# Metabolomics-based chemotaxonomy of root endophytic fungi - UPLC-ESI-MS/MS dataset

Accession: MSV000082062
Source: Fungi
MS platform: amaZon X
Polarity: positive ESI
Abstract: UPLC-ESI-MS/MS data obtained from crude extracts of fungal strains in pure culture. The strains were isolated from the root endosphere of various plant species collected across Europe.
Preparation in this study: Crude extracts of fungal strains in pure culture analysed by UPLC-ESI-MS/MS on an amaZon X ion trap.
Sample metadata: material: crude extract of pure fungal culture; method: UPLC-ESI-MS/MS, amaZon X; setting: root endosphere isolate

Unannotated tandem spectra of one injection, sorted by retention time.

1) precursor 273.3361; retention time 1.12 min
108.991 : 16
143.054 : 19
144.029 : 10
145.937 : 12
147.061 : 24
159.048 : 100
171.061 : 13
173.160 : 25
174.100 : 14
175.042 : 81
184.960 : 11
186.122 : 17
188.035 : 33
193.085 : 12
196.147 : 13
199.106 : 55
201.990 : 11
203.086 : 15
212.150 : 36
215.168 : 25
223.147 : 10
226.091 : 18
227.083 : 35
228.996 : 14
235.178 : 13
240.165 : 18
240.990 : 13
241.992 : 96
243.053 : 16
245.106 : 62
245.245 : 10
246.084 : 11
255.094 : 100
256.047 : 57
257.122 : 14
260.920 : 15

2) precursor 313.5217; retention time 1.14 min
109.061 : 38
110.115 : 11
112.116 : 15
123.151 : 22
133.094 : 12
137.095 : 23
145.115 : 13
149.134 : 16
155.064 : 27
157.098 : 29
159.006 : 15
163.120 : 18
172.963 : 12
175.038 : 42
183.075 : 16
197.095 : 40
200.087 : 16
201.106 : 16
203.075 : 13
214.055 : 14
225.095 : 39
227.123 : 63
228.084 : 32
229.198 : 34
238.272 : 13
253.127 : 18
256.056 : 19
257.144 : 60
267.220 : 100
268.161 : 22
270.057 : 11
279.944 : 11
295.060 : 19
295.255 : 30
296.033 : 12
311.959 : 17

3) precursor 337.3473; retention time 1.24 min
151.021 : 4
161.977 : 11
164.022 : 4
189.065 : 7
189.828 : 9
191.949 : 5
193.990 : 5
195.022 : 9
206.970 : 8
221.028 : 8
222.076 : 100
223.123 : 8
227.054 : 7
230.084 : 6
240.021 : 4
250.022 : 5
259.940 : 7
277.021 : 34
280.084 : 9
291.099 : 10
291.959 : 5
303.357 : 13
304.793 : 15
309.314 : 6
311.178 : 5
318.260 : 4
319.014 : 75
319.353 : 7
320.077 : 20
335.840 : 6

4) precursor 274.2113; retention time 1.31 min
242.012 : 100
243.043 : 11
256.010 : 10

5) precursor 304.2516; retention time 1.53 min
105.084 : 11
106.990 : 6
149.053 : 5
151.990 : 4
178.147 : 4
183.013 : 7
187.991 : 9
195.115 : 5
197.084 : 12
201.067 : 14
205.095 : 7
209.022 : 12
212.960 : 8
214.929 : 6
217.022 : 10
228.053 : 6
230.014 : 25
230.975 : 7
237.800 : 13
238.131 : 21
239.028 : 8
244.209 : 6
254.959 : 9
256.111 : 34
267.084 : 7
272.072 : 6
273.050 : 25
274.021 : 100
275.021 : 10
279.932 : 9
282.865 : 5
285.196 : 20
286.028 : 9
286.945 : 13
292.194 : 7
294.991 : 7

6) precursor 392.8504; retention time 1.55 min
149.002 : 71
158.022 : 12
166.997 : 34
198.053 : 15
199.104 : 14
201.084 : 13
213.023 : 13
215.097 : 11
225.160 : 14
227.082 : 22
237.213 : 15
251.178 : 14
260.817 : 13
266.244 : 11
267.054 : 55
268.168 : 100
269.093 : 35
279.087 : 29
279.835 : 15
282.085 : 61
283.164 : 19
346.837 : 12
347.113 : 13
353.241 : 9
359.379 : 9
362.044 : 26
363.241 : 9
366.428 : 12
371.386 : 10
373.110 : 46
373.965 : 16
374.910 : 9
375.109 : 12
375.740 : 10
376.284 : 16
387.772 : 10

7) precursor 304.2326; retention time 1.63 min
147.991 : 9
157.115 : 9
164.803 : 12
173.034 : 12
184.209 : 11
185.116 : 16
188.959 : 7
197.027 : 21
199.084 : 8
200.963 : 8
207.039 : 10
210.178 : 19
216.108 : 22
217.991 : 9
230.055 : 49
234.959 : 13
238.013 : 100
256.048 : 46
257.991 : 9
258.772 : 13
262.928 : 14
265.240 : 10
266.178 : 12
267.115 : 16
268.178 : 20
273.051 : 49
274.052 : 64
275.037 : 46
280.821 : 50
281.834 : 27
284.138 : 12
284.900 : 12
285.137 : 8
287.037 : 31
297.897 : 14
299.366 : 14

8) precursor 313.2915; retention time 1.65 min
110.053 : 23
159.117 : 30
167.084 : 23
173.015 : 39
175.061 : 61
185.022 : 34
187.181 : 48
197.163 : 68
213.053 : 97
220.085 : 39
227.180 : 24
229.039 : 33
235.116 : 30
237.212 : 28
239.132 : 38
248.773 : 33
251.897 : 61
253.277 : 78
254.030 : 89
256.022 : 51
257.159 : 76
265.303 : 25
266.028 : 49
266.897 : 36
268.298 : 52
269.866 : 36
271.174 : 25
277.105 : 84
280.036 : 87
294.108 : 99
295.038 : 100
295.275 : 62
295.961 : 43
296.154 : 28
296.340 : 33
297.117 : 30

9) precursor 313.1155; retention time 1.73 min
110.022 : 27
115.137 : 33
116.928 : 46
135.141 : 28
144.099 : 26
155.963 : 38
160.935 : 35
172.221 : 39
187.032 : 43
188.179 : 28
191.116 : 41
197.003 : 43
199.044 : 26
201.187 : 74
211.046 : 30
225.098 : 39
226.041 : 28
227.137 : 48
238.932 : 74
253.014 : 31
254.183 : 53
255.088 : 31
257.149 : 53
267.089 : 100
268.028 : 30
275.023 : 90
277.209 : 32
282.960 : 69
284.834 : 36
288.959 : 42
291.027 : 88
293.307 : 28
294.042 : 36
295.329 : 85
297.128 : 42
302.178 : 25

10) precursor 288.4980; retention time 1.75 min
135.960 : 28
157.053 : 21
172.064 : 52
173.084 : 20
175.053 : 11
177.022 : 22
184.101 : 67
185.115 : 17
186.928 : 16
196.084 : 14
200.085 : 17
201.084 : 22
202.045 : 19
203.209 : 56
206.959 : 32
225.927 : 5
227.190 : 16
228.173 : 22
232.022 : 19
240.084 : 26
242.866 : 10
243.209 : 40
253.116 : 28
257.053 : 21
259.236 : 4
260.079 : 32
260.927 : 8
269.014 : 34
269.193 : 7
270.110 : 100
270.984 : 43

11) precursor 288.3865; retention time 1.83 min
131.991 : 19
149.084 : 47
155.112 : 20
170.975 : 40
173.130 : 42
173.991 : 26
183.022 : 41
184.147 : 19
184.991 : 60
189.014 : 34
199.053 : 23
199.926 : 18
201.203 : 29
215.147 : 17
216.177 : 15
217.091 : 100
224.178 : 23
227.166 : 44
228.161 : 84
229.050 : 34
232.022 : 17
239.928 : 32
245.086 : 97
252.018 : 47
253.084 : 44
256.991 : 58
259.022 : 31
269.214 : 91
270.054 : 30
270.995 : 90
271.217 : 60
272.084 : 33
273.865 : 28
281.273 : 18
285.897 : 17
286.866 : 29

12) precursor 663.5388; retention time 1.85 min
334.179 : 4
336.085 : 4
339.084 : 7
383.084 : 4
495.221 : 33
496.242 : 14
497.103 : 6
549.166 : 7
551.269 : 70
552.213 : 28
553.173 : 7
556.919 : 5
565.014 : 5
592.209 : 6
598.765 : 5
598.972 : 7
599.553 : 4
599.872 : 5
600.990 : 5
604.914 : 6
606.803 : 4
607.341 : 100
607.765 : 7
608.303 : 29
608.559 : 10
617.286 : 6
617.984 : 5
618.709 : 6
630.074 : 4
643.788 : 9
651.428 : 5

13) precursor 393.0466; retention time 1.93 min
145.084 : 13
149.010 : 87
149.952 : 15
157.105 : 21
166.974 : 20
185.109 : 11
194.959 : 21
211.059 : 13
224.241 : 12
229.013 : 17
239.241 : 17
261.835 : 33
266.110 : 11
267.169 : 27
268.203 : 100
277.804 : 14
278.947 : 18
282.016 : 36
283.182 : 15
299.209 : 17
310.233 : 14
315.178 : 13
322.264 : 13
335.302 : 20
336.264 : 17
349.215 : 26
369.730 : 12
373.088 : 42
374.821 : 11
375.110 : 20
375.315 : 11
376.120 : 28
377.307 : 30
378.223 : 21
379.777 : 17
391.118 : 12

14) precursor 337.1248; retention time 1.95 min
123.084 : 9
137.022 : 4
163.085 : 8
190.006 : 5
207.077 : 23
217.035 : 6
222.059 : 43
222.230 : 6
225.075 : 9
235.095 : 5
237.991 : 8
241.053 : 4
265.235 : 6
275.058 : 9
276.805 : 5
277.065 : 8
280.907 : 9
281.184 : 7
290.959 : 6
291.186 : 5
294.881 : 6
303.211 : 7
317.025 : 8
317.964 : 5
319.079 : 100
320.089 : 24
321.065 : 5
321.216 : 4
331.110 : 7

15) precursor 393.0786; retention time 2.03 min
134.094 : 31
149.024 : 88
154.053 : 16
157.062 : 17
191.116 : 18
193.027 : 16
211.044 : 32
251.134 : 35
254.075 : 16
267.035 : 92
268.139 : 100
269.124 : 29
269.269 : 16
278.850 : 63
279.077 : 40
279.949 : 33
281.202 : 20
282.119 : 34
286.866 : 17
299.865 : 14
323.353 : 14
335.074 : 39
335.327 : 19
336.032 : 25
337.240 : 15
343.209 : 19
350.929 : 26
353.108 : 26
355.836 : 22
370.400 : 15
371.428 : 18
373.056 : 28
374.105 : 37
375.297 : 71
376.253 : 43
381.460 : 15

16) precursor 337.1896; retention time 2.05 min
135.068 : 10
183.903 : 8
198.084 : 7
201.022 : 9
207.060 : 46
213.050 : 9
222.018 : 100
222.997 : 9
224.035 : 20
245.139 : 9
246.115 : 26
249.032 : 13
258.119 : 7
258.772 : 10
260.053 : 7
263.209 : 10
272.741 : 8
273.866 : 9
277.025 : 29
282.178 : 7
285.147 : 10
291.081 : 8
300.906 : 7
301.134 : 11
304.036 : 13
305.033 : 12
316.897 : 7
318.023 : 7
319.059 : 68
319.242 : 42
320.116 : 49
320.352 : 10
321.260 : 30
328.930 : 16
331.092 : 10
334.900 : 21

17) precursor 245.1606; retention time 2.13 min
107.053 : 14
117.053 : 15
120.112 : 12
129.021 : 20
131.112 : 37
132.116 : 22
143.990 : 21
161.022 : 30
165.053 : 33
170.866 : 13
175.022 : 54
185.022 : 16
186.179 : 81
189.053 : 22
197.021 : 48
199.133 : 12
201.141 : 85
206.928 : 29
209.018 : 36
211.083 : 6
217.086 : 100
220.213 : 35
221.958 : 9
224.740 : 15
225.989 : 10
226.214 : 16
228.959 : 14
243.178 : 15

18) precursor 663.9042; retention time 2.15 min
433.147 : 5
495.248 : 26
496.200 : 6
497.219 : 7
551.222 : 63
551.455 : 10
551.841 : 10
552.346 : 30
575.240 : 5
599.585 : 4
601.741 : 5
607.250 : 100
607.417 : 40
608.321 : 30
624.368 : 4
626.182 : 4
626.568 : 4
626.798 : 4
628.397 : 4
628.884 : 6
644.147 : 4
645.370 : 5
646.098 : 5
646.760 : 6
662.320 : 5

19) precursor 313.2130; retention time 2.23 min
149.106 : 16
155.116 : 13
156.116 : 12
158.990 : 24
173.206 : 24
175.053 : 15
189.081 : 13
190.959 : 14
195.084 : 14
197.013 : 19
197.184 : 17
201.085 : 16
221.187 : 16
222.241 : 20
222.959 : 31
227.162 : 34
228.214 : 39
229.157 : 30
231.041 : 25
235.897 : 20
237.210 : 22
242.178 : 23
253.171 : 23
255.080 : 28
257.129 : 63
261.116 : 14
265.960 : 18
267.126 : 100
268.084 : 15
271.096 : 26
271.928 : 13
277.087 : 20
280.133 : 51
293.212 : 22
295.202 : 53
296.148 : 14

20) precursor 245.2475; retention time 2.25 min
119.896 : 7
120.117 : 31
121.099 : 51
123.115 : 11
124.084 : 33
145.146 : 5
152.021 : 14
153.990 : 14
161.148 : 19
174.116 : 11
175.836 : 30
196.897 : 18
197.156 : 11
197.834 : 13
198.028 : 17
199.084 : 13
199.928 : 24
201.088 : 57
203.179 : 22
209.011 : 21
215.197 : 36
217.069 : 100
223.178 : 20
225.054 : 42
225.897 : 12
226.964 : 80
227.095 : 27
232.897 : 18

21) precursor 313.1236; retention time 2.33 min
107.050 : 27
123.928 : 33
126.022 : 24
128.053 : 31
133.121 : 31
135.096 : 62
143.053 : 35
156.018 : 37
157.053 : 26
173.063 : 26
176.147 : 32
200.064 : 37
211.111 : 100
213.053 : 41
219.105 : 26
227.060 : 67
228.063 : 30
230.985 : 31
237.959 : 42
243.147 : 64
251.035 : 30
253.158 : 33
255.982 : 25
257.113 : 91
258.125 : 22
267.085 : 66
267.991 : 28
270.303 : 47
271.172 : 22
277.169 : 66
280.135 : 25
284.930 : 26
295.081 : 57
297.117 : 76
302.272 : 28
304.835 : 42

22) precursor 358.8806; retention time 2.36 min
157.144 : 8
181.928 : 9
189.085 : 13
211.176 : 10
217.991 : 7
244.178 : 5
248.290 : 12
265.262 : 7
273.959 : 10
278.049 : 5
283.084 : 32
287.303 : 5
296.930 : 9
298.180 : 8
300.209 : 9
301.866 : 7
311.959 : 7
320.992 : 12
338.775 : 13
339.167 : 24
339.772 : 5
340.081 : 8
341.270 : 100
342.184 : 18

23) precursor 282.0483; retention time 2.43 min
135.036 : 30
145.015 : 68
146.059 : 30
149.040 : 27
159.084 : 46
163.097 : 47
164.053 : 27
165.145 : 30
174.015 : 37
177.072 : 67
178.884 : 39
179.950 : 26
187.097 : 82
187.991 : 31
188.996 : 44
190.083 : 30
191.047 : 64
201.975 : 32
203.968 : 30
205.057 : 74
208.127 : 35
213.992 : 51
218.021 : 54
219.972 : 37
221.047 : 38
237.242 : 39
237.925 : 29
245.129 : 38
247.234 : 69
248.067 : 38
250.021 : 35
251.008 : 54
263.181 : 61
264.091 : 100
265.130 : 91
266.239 : 64

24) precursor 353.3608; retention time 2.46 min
164.968 : 48
165.134 : 16
212.272 : 31
213.115 : 16
214.968 : 18
236.991 : 51
253.053 : 20
265.149 : 25
267.989 : 10
274.179 : 9
279.243 : 27
284.888 : 28
285.088 : 36
285.959 : 13
301.241 : 17
306.053 : 21
307.037 : 54
308.041 : 41
310.897 : 28
312.869 : 26
313.803 : 19
321.050 : 36
328.897 : 12
332.084 : 19
333.869 : 12
334.108 : 100
335.192 : 46
336.079 : 34
336.268 : 24
336.803 : 30
341.022 : 15

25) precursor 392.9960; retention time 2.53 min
141.113 : 22
149.015 : 100
157.115 : 17
166.944 : 23
169.803 : 25
212.084 : 17
221.145 : 17
225.959 : 23
246.803 : 17
251.116 : 24
252.022 : 30
267.088 : 25
268.114 : 93
269.190 : 66
272.959 : 18
279.007 : 73
279.176 : 16
280.040 : 22
281.187 : 26
281.985 : 44
284.272 : 20
290.241 : 25
292.209 : 27
323.240 : 17
338.116 : 17
347.928 : 27
350.928 : 22
355.053 : 29
368.366 : 19
369.366 : 20
373.026 : 57
374.946 : 26
375.263 : 42
376.006 : 38
376.321 : 41
377.286 : 49

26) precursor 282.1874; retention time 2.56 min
119.061 : 23
133.131 : 17
143.055 : 20
145.026 : 60
146.076 : 18
149.071 : 14
153.082 : 14
161.130 : 21
163.063 : 21
164.025 : 11
169.121 : 19
177.147 : 24
178.172 : 14
179.006 : 40
188.071 : 23
188.997 : 13
190.116 : 23
191.116 : 35
192.020 : 18
206.244 : 11
208.009 : 14
215.054 : 15
218.044 : 34
220.012 : 15
222.990 : 11
231.990 : 11
233.057 : 13
245.146 : 31
247.225 : 32
248.068 : 17
253.144 : 24
261.709 : 12
263.235 : 49
264.153 : 100
264.997 : 35
265.313 : 32

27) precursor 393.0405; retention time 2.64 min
134.001 : 15
148.994 : 23
167.053 : 18
167.959 : 12
173.021 : 13
177.084 : 18
195.053 : 11
235.163 : 15
246.961 : 17
251.112 : 64
268.143 : 100
269.100 : 15
278.853 : 24
279.133 : 13
280.086 : 16
282.113 : 40
283.100 : 15
302.123 : 11
305.127 : 24
309.197 : 10
317.077 : 12
324.303 : 22
332.208 : 14
335.022 : 10
348.079 : 13
353.053 : 16
357.838 : 13
363.178 : 23
372.977 : 16
373.285 : 19
374.001 : 18
375.087 : 28
375.356 : 23
376.220 : 11
377.342 : 15
380.116 : 23

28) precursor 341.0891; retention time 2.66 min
109.113 : 16
133.048 : 45
135.107 : 11
151.115 : 15
156.991 : 15
163.178 : 18
181.108 : 17
201.240 : 15
207.834 : 29
209.084 : 8
215.021 : 8
226.991 : 40
245.146 : 11
247.053 : 13
251.959 : 16
261.906 : 15
265.285 : 16
274.111 : 10
277.019 : 27
284.178 : 16
292.959 : 38
293.991 : 12
299.022 : 20
303.148 : 29
304.240 : 9
311.927 : 8
314.211 : 13
321.183 : 100
322.027 : 50
322.248 : 38
323.053 : 12
323.246 : 21
324.028 : 73
337.053 : 15

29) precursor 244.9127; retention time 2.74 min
105.009 : 22
120.126 : 63
128.834 : 26
136.986 : 8
143.022 : 36
144.835 : 39
147.178 : 29
149.072 : 40
157.084 : 27
173.084 : 80
174.053 : 72
175.084 : 69
181.928 : 31
186.204 : 100
187.021 : 22
189.169 : 15
198.053 : 47
198.989 : 14
201.083 : 37
208.928 : 50
215.023 : 86
222.896 : 41
225.103 : 62
227.139 : 80

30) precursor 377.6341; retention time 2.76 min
156.900 : 25
157.078 : 21
186.960 : 14
195.042 : 34
197.205 : 14
251.092 : 100
252.133 : 16
254.207 : 18
255.178 : 23
266.000 : 22
269.272 : 15
277.116 : 16
284.866 : 27
287.756 : 29
292.977 : 45
319.148 : 29
320.964 : 25
326.116 : 19
328.053 : 16
331.011 : 17
332.849 : 17
333.187 : 57
337.053 : 20
338.147 : 14
341.221 : 58
350.178 : 28
354.708 : 15
355.178 : 16
358.106 : 19
358.342 : 15
358.963 : 49
359.201 : 24
359.725 : 25
360.205 : 81
360.947 : 17
368.209 : 40

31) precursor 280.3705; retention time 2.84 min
131.156 : 9
133.044 : 6
135.138 : 6
145.103 : 8
149.105 : 5
151.066 : 6
158.109 : 7
159.112 : 20
161.090 : 26
162.103 : 8
163.075 : 19
164.021 : 6
169.090 : 10
174.165 : 4
176.068 : 17
177.077 : 34
178.109 : 19
179.070 : 22
186.074 : 15
187.084 : 60
188.084 : 11
191.025 : 8
192.060 : 5
202.076 : 39
203.052 : 6
204.102 : 8
205.058 : 50
206.066 : 8
208.073 : 100
209.094 : 11
220.053 : 17
230.056 : 5
231.061 : 5
248.004 : 20
249.051 : 8
262.056 : 8

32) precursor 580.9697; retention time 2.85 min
272.025 : 13
302.056 : 100
303.045 : 15

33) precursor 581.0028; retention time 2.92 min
271.993 : 12
302.044 : 100
303.017 : 15

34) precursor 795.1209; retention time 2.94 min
501.985 : 8
505.009 : 5
520.053 : 9
530.028 : 21
531.010 : 5
546.048 : 7
548.005 : 100
548.992 : 22

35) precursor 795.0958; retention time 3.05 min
502.065 : 8
520.006 : 10
530.010 : 20
531.031 : 5
546.045 : 11
547.084 : 4
547.998 : 100
549.007 : 21

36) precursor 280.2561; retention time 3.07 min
131.097 : 8
133.107 : 6
135.092 : 8
141.078 : 6
145.067 : 10
151.074 : 6
158.165 : 7
159.092 : 24
160.108 : 6
161.089 : 35
163.097 : 16
169.025 : 7
174.042 : 5
176.076 : 18
177.060 : 33
178.087 : 20
179.049 : 22
186.085 : 18
187.044 : 74
188.032 : 12
189.026 : 7
192.088 : 9
202.046 : 47
203.055 : 9
204.061 : 8
205.034 : 49
206.079 : 10
208.027 : 100
209.057 : 9
220.090 : 17
229.981 : 6
231.044 : 11
248.030 : 24
249.039 : 12
252.061 : 6
262.050 : 12

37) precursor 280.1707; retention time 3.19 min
131.092 : 10
133.096 : 6
135.090 : 9
141.008 : 7
148.077 : 9
158.051 : 5
159.073 : 18
161.052 : 27
163.058 : 17
164.007 : 7
169.082 : 11
176.033 : 18
177.019 : 40
178.024 : 21
179.037 : 32
180.042 : 5
186.060 : 20
187.052 : 54
188.051 : 10
190.042 : 6
191.075 : 7
192.180 : 8
202.048 : 52
203.104 : 8
204.070 : 16
205.030 : 57
205.994 : 12
208.063 : 100
209.078 : 8
220.035 : 16
221.033 : 7
231.026 : 7
233.998 : 6
248.020 : 18
249.089 : 11
262.107 : 14

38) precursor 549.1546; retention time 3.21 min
269.041 : 100
297.022 : 9
298.076 : 15
368.098 : 10
384.838 : 9
405.241 : 19
415.054 : 17
418.886 : 11
434.958 : 14
435.655 : 17
438.001 : 20
439.082 : 33
439.993 : 17
451.948 : 13
454.988 : 18
459.211 : 12
461.015 : 10
465.118 : 11
478.032 : 14
485.033 : 14
487.112 : 16
489.293 : 14
490.083 : 10
490.732 : 14
506.024 : 10
507.137 : 12
510.866 : 11
512.017 : 17
519.941 : 16
527.928 : 11
529.085 : 24
529.977 : 40
531.083 : 27
532.023 : 21
533.127 : 31
539.366 : 12

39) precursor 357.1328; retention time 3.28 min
132.995 : 50
145.049 : 65
162.968 : 29
173.959 : 13
177.042 : 20
187.803 : 13
189.177 : 25
195.106 : 31
199.866 : 16
206.985 : 21
222.937 : 13
236.104 : 28
242.929 : 12
243.274 : 12
251.083 : 18
253.146 : 12
265.305 : 11
266.272 : 13
269.056 : 14
271.148 : 12
272.022 : 14
273.147 : 14
283.181 : 12
295.004 : 21
297.065 : 15
311.196 : 31
313.110 : 17
316.928 : 11
337.054 : 29
338.021 : 29
338.235 : 27
339.197 : 100
339.792 : 24
340.088 : 21
340.328 : 12
341.015 : 26

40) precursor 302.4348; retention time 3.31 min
107.115 : 6
121.109 : 7
135.051 : 5
194.959 : 5
200.077 : 6
203.056 : 7
214.991 : 8
232.027 : 13
250.053 : 6
252.053 : 7
254.137 : 6
261.022 : 6
262.959 : 5
265.967 : 5
270.936 : 18
271.092 : 9
272.042 : 24
273.175 : 5
275.083 : 4
279.797 : 5
283.030 : 100
284.082 : 48
284.264 : 7
284.994 : 25
285.227 : 19
287.038 : 7
299.085 : 6
